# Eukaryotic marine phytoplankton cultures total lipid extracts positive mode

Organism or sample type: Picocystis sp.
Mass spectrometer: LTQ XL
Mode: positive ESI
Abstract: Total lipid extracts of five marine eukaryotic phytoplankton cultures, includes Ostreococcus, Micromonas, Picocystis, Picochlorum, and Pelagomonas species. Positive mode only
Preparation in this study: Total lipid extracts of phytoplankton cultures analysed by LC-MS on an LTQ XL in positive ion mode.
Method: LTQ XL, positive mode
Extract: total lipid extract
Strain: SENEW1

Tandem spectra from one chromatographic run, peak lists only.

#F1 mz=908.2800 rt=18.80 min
tall | 630.201, 580.201
medium | 631.274, 629.486, 581.164, 571.264, 570.176
short | 848.138, 612.177, 536.276

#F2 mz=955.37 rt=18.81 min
tall | 677.168, 645.154, 627.089, 555.189
medium | 923.385, 678.268, 676.427, 646.099, 644.478, 628.174
short | 675.184, 643.165, 609.259, 556.238

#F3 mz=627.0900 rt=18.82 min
tall | 609.167, 555.146
medium | 595.107, 556.118, 551.013
short | 610.235, 596.148, 568.155, 567.200

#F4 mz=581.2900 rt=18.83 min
tall | 537.338, 493.246, 371.238, 343.140, 299.118, 265.137, 177.034
medium | 353.122, 327.156, 309.017, 283.102, 255.288, 221.087
short | 449.165, 386.703, 336.863, 238.934

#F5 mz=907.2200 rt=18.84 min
tall | 629.230
medium | 628.240, 627.167
short | 630.260

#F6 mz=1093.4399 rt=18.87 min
tall | 909.360, 908.324, 815.180, 797.197, 630.213, 629.231, 613.200
medium | 940.269, 939.251, 816.257, 798.255, 661.096, 643.174, 631.185, 626.143, 614.198, 611.223, 580.203
short | 612.385, 581.176, 570.249, 553.219

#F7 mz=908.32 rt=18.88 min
tall | 630.128, 580.174
medium | 631.158, 581.262, 571.233, 570.145
short | 848.285, 611.887, 598.128, 536.240

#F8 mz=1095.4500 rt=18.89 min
tall | 910.337, 909.330, 908.341, 815.165, 797.245, 631.219, 630.223, 629.258, 613.285
medium | 940.246, 939.268, 817.225, 816.242, 799.237, 798.246, 661.130, 643.178, 632.213, 626.174, 614.245, 611.215, 580.219

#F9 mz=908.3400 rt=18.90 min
tall | 631.174, 630.159, 580.173
medium | 581.225, 571.149, 570.208
short | 612.069, 598.183, 506.143

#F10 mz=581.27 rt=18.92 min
tall | 537.359, 493.241, 371.143, 343.111, 299.111, 177.092
medium | 449.292, 353.155, 327.094, 309.115, 283.173, 265.035, 255.051, 221.055
short | 405.258, 386.871, 211.066, 195.238, 175.048

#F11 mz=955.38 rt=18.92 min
tall | 645.106, 627.075, 555.139
medium | 923.395, 677.168, 628.173
short | 676.304, 646.179, 556.112

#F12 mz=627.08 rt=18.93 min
tall | 555.154
medium | 609.151, 595.107, 556.119
short | 610.243, 568.216, 567.158, 551.286, 523.295

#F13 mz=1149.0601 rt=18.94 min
tall | 955.483, 954.548
medium | 953.170, 912.527, 911.209
short | 1116.741, 1114.944, 1008.646, 956.401, 871.315, 870.306, 868.997, 868.209, 677.092, 645.026, 633.196, 632.415

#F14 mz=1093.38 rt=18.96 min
tall | 909.318, 908.339, 815.274, 797.193, 630.193, 629.224, 613.240
medium | 939.218, 798.221, 661.189, 643.175, 631.174, 626.144, 611.141, 580.146, 570.098
short | 956.327, 955.318, 940.328, 816.196, 614.330, 612.346

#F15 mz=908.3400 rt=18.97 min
tall | 630.119, 580.199
medium | 631.252, 581.174, 570.236
short | 848.186, 611.996, 598.170, 571.258, 536.252, 506.304

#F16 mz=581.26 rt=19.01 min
tall | 537.334, 493.315, 371.156, 343.041, 299.173, 177.017
medium | 449.306, 405.186, 353.224, 327.203, 309.119, 283.182, 265.078, 255.107, 221.093
short | 563.152, 475.199, 431.063, 386.970, 239.093, 223.206

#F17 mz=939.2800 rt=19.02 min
tall | 629.145
medium | 661.062, 630.251, 556.159
short | 662.133

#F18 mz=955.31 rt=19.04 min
tall | 645.097, 627.091, 555.214
medium | 677.227

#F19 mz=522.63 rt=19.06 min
tall | 298.310, 270.246
medium | 508.075, 271.290
short | 509.266, 495.223, 467.182, 440.213, 439.204, 296.305

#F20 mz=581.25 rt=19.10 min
tall | 537.310, 493.325, 371.192, 343.053, 299.150, 265.145, 177.105
medium | 449.259, 405.222, 353.122, 327.162, 309.169, 283.152, 255.262, 221.154
short | 563.162, 238.936, 211.155

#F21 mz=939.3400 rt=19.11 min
tall | 630.146, 629.154
medium | 661.214, 556.192
short | 662.255, 557.191

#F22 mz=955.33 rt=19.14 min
tall | 645.161, 627.081, 555.153
medium | 677.199
short | 676.364

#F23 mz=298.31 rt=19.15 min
tall | 84.932
medium | 113.981

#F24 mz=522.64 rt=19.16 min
tall | 298.291, 270.284
short | 509.192, 508.099, 296.294, 268.317

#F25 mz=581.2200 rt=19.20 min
tall | 537.352, 493.343, 371.142, 343.077, 299.254, 177.071
medium | 353.249, 327.222, 309.161, 283.189, 265.109, 255.150, 221.104
short | 563.162, 475.265, 449.339, 405.383, 386.790, 239.234

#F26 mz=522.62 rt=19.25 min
tall | 298.290, 270.271
medium | 299.323
short | 508.157, 296.322, 268.305

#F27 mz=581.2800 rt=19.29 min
tall | 537.274, 493.313, 371.181, 343.171, 299.146, 265.080, 177.039
medium | 449.224, 353.099, 327.220, 309.141, 283.154, 255.231, 221.110
short | 475.107, 405.348, 386.975, 175.080, 161.036

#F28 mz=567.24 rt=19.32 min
tall | 523.303, 479.238, 371.201, 328.989, 285.171, 177.041
medium | 391.435, 353.098, 327.210, 309.220, 283.130, 265.101, 241.082, 221.113
short | 548.702, 460.947, 435.345, 222.987, 197.126, 161.115

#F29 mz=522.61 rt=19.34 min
tall | 298.263, 270.243
medium | 508.091
short | 509.164, 467.209

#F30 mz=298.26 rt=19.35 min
tall | 270.385, 85.067
medium | 149.199

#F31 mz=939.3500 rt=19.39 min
tall | 630.115, 629.146
medium | 661.112, 556.157
short | 662.164, 557.169

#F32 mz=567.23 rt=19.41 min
tall | 523.264, 479.355, 371.148, 329.104, 285.177, 265.147, 177.090
medium | 353.070, 327.251, 309.142, 283.060, 221.081
short | 460.980, 435.371, 391.276, 373.190, 241.189, 161.146

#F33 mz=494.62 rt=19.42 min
tall | 298.287, 270.262
medium | 242.235
short | 243.240

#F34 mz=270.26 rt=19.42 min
tall | 85.739, 85.101

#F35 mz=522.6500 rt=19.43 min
tall | 299.330, 298.248, 270.275
medium | 271.289
short | 508.185

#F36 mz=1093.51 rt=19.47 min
tall | 909.398, 908.340, 630.209
medium | 939.281, 631.215, 629.287, 613.212
short | 955.268, 940.248, 815.116, 797.192, 643.115, 614.191, 611.134, 580.169

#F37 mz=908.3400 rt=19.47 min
tall | 630.193, 580.176
medium | 631.234, 629.332, 581.213, 571.108, 570.158
short | 848.267, 612.092, 598.080, 536.147, 506.211

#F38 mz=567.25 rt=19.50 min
tall | 523.331, 479.336, 371.168, 329.029, 285.136, 176.967
medium | 353.144, 327.161, 309.164, 283.132, 265.117, 221.103
short | 460.989, 435.328, 391.330, 372.941, 241.226, 239.204, 161.127

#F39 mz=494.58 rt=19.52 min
tall | 298.303, 270.262, 242.205
medium | 271.288
short | 494.579, 439.226, 268.329, 243.242

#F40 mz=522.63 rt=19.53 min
tall | 298.298, 270.252
medium | 297.673
short | 508.242, 494.138, 268.250

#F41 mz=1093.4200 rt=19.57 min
tall | 909.334, 908.299, 630.223
medium | 939.260, 631.194, 629.292, 613.169
short | 891.257, 815.253, 797.197, 643.273, 614.181, 611.238, 580.145

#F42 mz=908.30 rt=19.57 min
tall | 630.139, 580.168
medium | 631.113, 581.254, 570.180
short | 848.270, 611.997, 598.083, 571.286, 536.260

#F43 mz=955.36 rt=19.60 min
tall | 677.136, 645.129, 627.128
medium | 923.310, 628.125, 609.281, 555.218
short | 678.273, 646.177

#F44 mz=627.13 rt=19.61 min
tall | 609.177, 555.148
medium | 595.113, 567.167, 551.189
short | 610.316, 568.286, 556.240, 550.472, 523.235

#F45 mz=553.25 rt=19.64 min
tall | 509.271, 465.288, 371.244, 315.016, 271.124, 220.972, 177.040
medium | 534.935, 421.271, 377.160, 353.111, 327.221, 309.237, 283.209, 265.030, 227.133, 161.127
short | 447.203, 239.166

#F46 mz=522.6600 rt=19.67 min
tall | 299.375, 298.323, 270.311
medium | 508.087, 296.294
short | 509.212, 507.204, 506.219, 496.135, 495.117, 494.223, 467.185, 439.339, 268.278

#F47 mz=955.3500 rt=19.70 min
tall | 677.140, 645.099, 627.150
medium | 609.195, 555.119
short | 923.309, 628.228, 572.184

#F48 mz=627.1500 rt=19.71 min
tall | 609.118, 555.120
medium | 595.173, 567.105, 551.163
short | 568.202, 550.231, 523.202

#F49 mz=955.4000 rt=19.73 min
tall | 677.214, 645.150, 627.092
medium | 609.250, 555.250
short | 595.255

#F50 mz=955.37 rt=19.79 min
tall | 677.093, 645.097, 627.069
medium | 609.247, 555.178
short | 628.228, 572.178

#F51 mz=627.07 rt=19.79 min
tall | 609.189, 555.118
medium | 595.159, 567.157, 551.144

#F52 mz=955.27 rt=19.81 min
tall | 677.244, 645.134, 627.205
medium | 609.114, 572.273, 555.259

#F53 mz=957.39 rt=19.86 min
tall | 678.163, 677.154, 646.157, 645.166, 629.165, 628.173, 627.149
medium | 679.179, 647.139, 556.228, 555.234
short | 610.252, 609.212, 557.239

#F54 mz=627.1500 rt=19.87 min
tall | 610.136, 609.150, 556.154, 555.127
medium | 596.131, 595.145, 552.250, 551.167
short | 568.135, 567.136, 523.168

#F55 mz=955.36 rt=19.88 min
tall | 677.158, 645.119, 627.105
medium | 555.161
short | 628.133, 609.272

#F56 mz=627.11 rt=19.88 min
tall | 609.209, 555.146
medium | 595.172, 567.155, 551.127
short | 568.138, 550.107, 523.176

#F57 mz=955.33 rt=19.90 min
tall | 677.294, 645.196, 627.120
medium | 676.507, 609.261, 555.295
short | 644.072, 628.044

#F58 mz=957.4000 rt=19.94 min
tall | 678.145, 677.177, 646.118, 645.119, 629.146, 628.151, 627.157
medium | 679.231, 647.130, 556.189, 555.219
short | 609.192, 557.256

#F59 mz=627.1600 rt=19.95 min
tall | 609.208, 556.181, 555.145
medium | 610.206, 596.146, 595.172, 551.152
short | 568.177, 567.168, 552.147, 523.194

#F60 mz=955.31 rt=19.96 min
tall | 677.162, 645.101, 627.104
medium | 555.173
short | 628.119, 609.189

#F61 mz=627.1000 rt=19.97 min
tall | 609.124, 555.163
medium | 595.128, 567.097, 551.180
short | 523.294

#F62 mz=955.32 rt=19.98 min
tall | 677.137, 645.169, 627.185
medium | 609.018, 555.167
short | 678.097, 595.365

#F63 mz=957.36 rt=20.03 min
tall | 678.214, 677.180, 646.132, 645.193, 629.139, 628.123, 627.153
medium | 679.190, 647.110, 557.178, 556.197, 555.175
short | 924.361, 609.195
